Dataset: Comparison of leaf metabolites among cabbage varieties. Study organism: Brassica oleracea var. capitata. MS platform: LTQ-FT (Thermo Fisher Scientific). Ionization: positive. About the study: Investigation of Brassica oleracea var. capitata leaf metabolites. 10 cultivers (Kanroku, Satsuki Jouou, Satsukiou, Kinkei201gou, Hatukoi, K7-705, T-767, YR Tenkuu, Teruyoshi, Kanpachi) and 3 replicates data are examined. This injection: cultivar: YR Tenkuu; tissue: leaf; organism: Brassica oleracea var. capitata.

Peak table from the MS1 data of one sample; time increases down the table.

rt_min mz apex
40.20 1125.615 7.9e3
40.20 235.185 7.2e3
40.20 609.314 7.1e3
40.23 449.266 1.9e4
40.23 341.250 1.4e4
40.23 540.937 1.1e4
40.23 559.341 8.0e3
40.27 470.357 2.9e4
40.27 253.086 2.8e4
40.27 378.048 7.3e3
40.27 338.334 6.6e3
40.27 469.361 6.5e3
40.30 249.206 1.9e4
40.30 389.111 1.6e4
40.33 1121.731 1.7e4
40.33 223.568 1.4e4
40.33 728.366 1.2e4
40.33 224.186 1.1e4
40.33 345.281 1.1e4
40.36 332.279 8.9e3
40.39 266.232 3.9e4
40.39 381.035 2.7e4
40.39 382.029 2.3e4
40.39 308.000 2.1e4
40.39 651.366 1.5e4
40.39 1102.620 1.1e4
40.39 379.045 9.0e3
40.46 416.214 4.0e4
40.46 599.409 2.9e4
40.46 420.332 2.5e4
40.46 380.039 1.7e4
40.46 359.261 1.1e4
40.49 308.000 2.2e4
40.49 460.269 1.9e4
40.49 1124.722 1.8e4
40.49 790.227 1.1e4
40.49 609.237 9.8e3
40.52 415.217 3.5e4
40.52 794.235 2.8e4
40.52 1017.517 2.1e4
40.52 846.424 2.0e4
40.52 790.202 1.9e4
40.52 532.282 1.4e4
40.52 792.198 1.3e4
40.54 446.253 4.3e4
40.54 867.371 3.7e4
40.54 299.149 3.4e4
40.54 432.248 2.0e4
40.54 846.396 2.0e4
40.54 249.206 1.9e4
40.54 315.093 1.4e4
40.54 1023.419 1.2e4
40.54 376.021 9.6e3
40.54 540.959 8.0e3
40.57 376.305 4.3e4
40.57 811.401 3.1e4
40.57 309.997 1.8e4
40.57 379.029 1.7e4
40.57 1495.742 1.7e4
40.57 532.272 1.5e4
40.57 545.943 1.2e4
40.60 284.329 3.4e4
40.60 532.347 1.9e4
40.60 469.364 6.0e3
40.60 693.419 5.9e3
40.63 381.035 3.7e4
40.63 284.325 2.7e4
40.63 605.380 1.1e4
40.63 631.397 1.0e4
40.71 382.029 2.6e4
40.71 359.261 1.0e4
40.74 327.271 1.7e4
40.74 1101.766 1.1e4
40.74 223.567 1.0e4
40.74 540.593 1.0e4
40.84 309.997 2.4e4
40.84 341.250 1.4e4
40.84 315.093 1.4e4
40.84 612.289 1.1e4
40.87 249.206 1.6e4
40.87 610.211 7.5e3
40.90 381.035 4.0e4
40.90 266.232 3.4e4
40.90 612.207 1.1e4
40.93 253.086 2.4e4
40.93 1140.621 7.7e3
40.96 726.377 9.7e3
40.96 1119.766 9.0e3
41.00 537.149 1.1e4
41.03 339.345 1.8e4
41.06 811.919 3.2e4
41.06 382.029 2.9e4
41.06 1218.774 1.2e4
41.06 266.228 8.5e3
41.09 236.185 1.7e4
41.09 633.376 1.3e4
41.09 1118.763 1.1e4
41.09 235.165 7.7e3
41.12 377.046 1.1e4
41.12 378.018 9.5e3
41.12 376.021 6.8e3
41.12 1118.791 6.5e3
41.15 382.029 2.6e4
41.15 253.086 2.2e4
41.15 495.114 1.3e4
41.21 224.186 1.1e4
41.21 811.440 8.5e3
41.21 611.263 6.2e3
41.24 455.295 3.5e4
41.24 380.022 2.2e4
41.24 610.274 2.2e4
41.24 308.000 2.1e4
41.24 327.271 1.7e4
41.24 818.914 1.7e4
41.24 389.111 1.3e4
41.28 454.288 2.0e4
41.28 249.206 1.8e4
41.28 343.266 8.9e3
41.34 223.564 9.5e3
41.37 308.000 2.4e4
41.37 253.086 2.0e4
41.37 778.500 1.1e4
41.37 376.021 8.7e3
41.37 811.877 7.8e3
41.40 718.583 1.0e4
41.43 309.997 2.7e4
41.43 338.339 2.1e4
41.43 311.994 7.7e3
41.43 958.648 7.7e3
41.46 143.118 8.0e3
41.46 1125.606 7.1e3
41.49 266.232 3.6e4
41.49 369.384 2.0e4
41.49 315.093 1.7e4
41.49 338.334 1.3e4
41.49 359.752 1.2e4
41.52 376.287 7.8e3
41.52 610.211 6.8e3
41.55 327.271 1.6e4
41.55 647.392 1.1e4
41.62 379.045 8.3e3
41.62 834.907 7.4e3
41.62 469.339 7.4e3
41.65 266.232 2.9e4
41.65 556.172 7.7e3
41.68 309.997 2.4e4
41.68 339.345 2.3e4
41.68 726.376 1.3e4
41.68 541.261 6.9e3
41.68 617.514 6.6e3
41.71 609.302 3.1e4
41.71 545.943 1.2e4
41.71 561.818 9.1e3
41.74 779.542 2.5e4
41.74 315.093 9.6e3
41.77 253.086 2.1e4
41.77 1124.722 1.6e4
41.80 810.955 9.5e3
41.80 235.185 9.4e3
41.83 266.232 3.2e4
41.83 339.345 2.5e4
41.83 315.093 1.5e4
41.83 1101.765 7.7e3
41.83 143.118 7.1e3
41.83 611.263 5.5e3
41.86 1495.741 2.1e4
41.86 379.046 1.1e4
41.86 1118.788 7.2e3
41.91 308.000 2.2e4
41.91 378.017 5.6e3
41.95 609.315 7.6e3
41.97 778.538 4.4e4
41.97 377.049 4.4e3
42.04 266.232 3.7e4
42.04 583.414 2.2e4
42.04 818.396 7.2e3
42.07 253.085 1.4e4
42.07 612.289 1.4e4
42.07 341.250 1.2e4
42.07 540.622 8.6e3
42.10 383.367 1.8e4
42.10 378.018 1.0e4
42.10 726.390 7.6e3
42.10 376.286 7.0e3
42.13 382.029 2.9e4
42.13 537.149 1.4e4
42.13 1139.574 9.0e3
42.16 382.036 8.2e3
42.16 810.955 6.7e3
42.19 541.281 3.6e4
42.19 309.997 1.9e4
42.19 810.938 1.3e4
42.19 1118.764 1.2e4
42.19 810.337 5.7e3
42.22 469.339 9.4e3
42.22 266.227 8.7e3
42.22 359.261 8.6e3
42.25 249.206 1.8e4
42.25 795.428 1.1e4
42.25 778.523 9.5e3
